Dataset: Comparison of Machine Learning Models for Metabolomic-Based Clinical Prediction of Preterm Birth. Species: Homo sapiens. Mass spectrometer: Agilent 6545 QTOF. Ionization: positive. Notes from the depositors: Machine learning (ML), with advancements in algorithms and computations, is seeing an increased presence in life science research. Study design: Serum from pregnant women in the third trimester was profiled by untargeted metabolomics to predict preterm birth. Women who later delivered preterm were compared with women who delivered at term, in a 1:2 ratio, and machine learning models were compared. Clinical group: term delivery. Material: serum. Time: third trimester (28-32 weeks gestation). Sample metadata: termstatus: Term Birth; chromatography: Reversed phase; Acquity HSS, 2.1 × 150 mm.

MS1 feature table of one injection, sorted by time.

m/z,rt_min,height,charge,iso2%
584.486,12.96,1.0e3,1,-
542.385,12.97,6.8e2,-,-
535.333,12.97,6.3e2,-,-
513.351,12.98,3.4e3,1,-
605.374,12.98,8.5e2,-,-
537.411,12.98,2.5e3,1,-
541.384,12.98,1.1e3,-,-
519.306,12.98,5.6e2,-,-
90.976,12.99,2.1e3,-,-
489.353,12.99,1.6e3,1,-
140.068,12.99,1.3e3,-,-
591.385,12.99,1.1e3,-,-
511.335,12.99,9.7e2,1,-
607.390,12.99,3.6e3,1,-
515.368,12.99,2.4e3,1,-
559.393,12.99,1.5e3,1,-
675.377,12.99,6.0e2,-,-
401.135,12.99,5.4e2,-,-
537.350,13.00,8.7e2,-,-
493.324,13.00,8.2e2,-,-
543.398,13.00,6.3e2,-,-
586.502,13.00,1.8e3,1,-
449.140,13.00,6.9e2,-,-
491.309,13.00,6.0e2,-,-
226.951,13.01,3.6e3,-,-
437.192,13.01,1.2e3,-,-
517.127,13.01,5.0e2,-,-
469.324,13.01,5.0e2,-,-
158.964,13.01,2.2e3,-,-
539.367,13.01,7.3e2,-,-
107.967,13.02,1.1e3,-,-
517.383,13.03,7.2e2,-,-
461.283,13.04,6.0e2,-,-
406.328,13.06,2.5e3,1,-
469.386,13.08,5.0e2,-,-
429.403,13.09,6.2e2,-,-
294.937,13.12,5.6e2,-,-
615.457,13.13,5.6e2,-,-
407.168,13.14,6.4e2,-,-
513.351,13.14,1.9e3,1,-
535.395,13.14,1.2e3,-,-
140.067,13.14,1.0e3,-,-
607.390,13.14,1.0e3,1,-
535.332,13.15,6.1e2,-,-
339.181,13.16,1.2e3,-,-
514.444,13.16,1.2e3,1,-
243.941,13.16,1.2e3,-,-
578.403,13.22,6.5e2,-,-
430.912,13.36,5.4e2,-,-
337.103,13.41,5.1e2,-,-
409.234,13.50,8.7e2,-,-
483.306,13.71,1.0e3,1,-
124.087,13.75,9.7e2,-,-
103.955,13.90,2.0e3,-,-
365.134,13.93,1.3e3,-,-
122.096,13.96,5.0e2,-,-
460.267,14.10,1.1e3,1,-
388.211,14.11,5.0e2,-,-
617.473,14.12,1.2e3,1,-
519.400,14.12,2.0e3,1,-
542.475,14.12,1.3e3,1,-
382.223,14.12,9.2e2,-,-
640.549,14.12,5.7e2,-,-
450.211,14.12,5.6e2,-,-
341.197,14.13,8.8e2,-,-
523.599,14.17,5.9e2,-,-
441.403,14.24,5.0e2,-,-
418.327,14.25,5.2e2,-,-
494.564,14.29,6.3e2,-,-
105.953,14.33,8.2e2,-,-
146.980,14.42,3.6e3,-,-
413.264,14.45,5.3e2,-,-
393.296,14.52,8.7e2,-,-
299.138,14.61,1.2e3,-,-
284.114,14.61,5.0e2,-,-
607.250,14.61,5.0e2,-,-
641.188,14.62,8.4e2,-,-
586.272,14.62,2.0e3,1,-
584.261,14.63,2.3e3,-,-
252.972,14.70,6.3e2,-,-
92.006,14.71,1.1e3,-,-
116.971,14.71,5.3e2,-,-
187.982,14.72,8.0e2,-,-
245.879,14.72,2.0e3,-,-
244.884,14.73,8.2e2,-,-
147.952,14.73,6.3e2,-,-
115.964,14.74,3.0e3,-,-
116.952,14.74,1.6e3,-,-
128.962,14.74,1.2e3,-,-
75.945,14.74,5.9e2,-,-
101.964,14.74,2.1e3,-,-
141.983,14.74,1.9e3,-,-
111.020,14.74,1.5e3,-,-
87.936,14.74,1.2e3,-,-
78.999,14.74,1.0e3,-,-
86.941,14.74,5.9e2,-,-
92.504,14.75,1.3e3,-,-
188.979,14.75,1.1e3,-,-
205.969,14.75,7.5e2,-,-
112.018,14.75,6.2e2,-,-
124.964,14.75,2.1e3,-,-
84.945,14.75,1.4e3,-,-
102.954,14.75,5.9e2,-,-
70.495,14.75,5.7e2,-,-
126.967,14.76,3.0e3,-,-
142.991,14.76,1.6e3,-,-
113.947,14.76,8.1e2,-,-
125.972,14.76,7.3e2,-,-
302.897,14.76,5.0e2,-,-
91.008,14.77,1.9e3,-,-
162.944,14.77,1.2e3,-,-
117.959,14.77,1.2e3,-,-
138.980,14.77,1.1e3,-,-
85.941,14.77,3.1e3,-,-
57.934,14.77,7.3e2,-,-
71.990,14.77,6.4e2,-,-
74.937,14.77,5.1e2,-,-
160.949,14.78,2.9e3,-,-
317.267,14.86,6.7e2,-,-
281.247,14.87,1.5e3,-,-
654.429,14.96,6.3e2,-,-
619.488,14.97,9.7e2,1,-
655.423,14.98,6.1e2,-,-
653.426,14.98,1.5e3,-,-
924.013,15.86,2.8e3,-,-
924.013,16.25,2.6e3,-,-
158.963,17.56,5.5e2,-,-
959.962,18.20,5.2e2,-,-
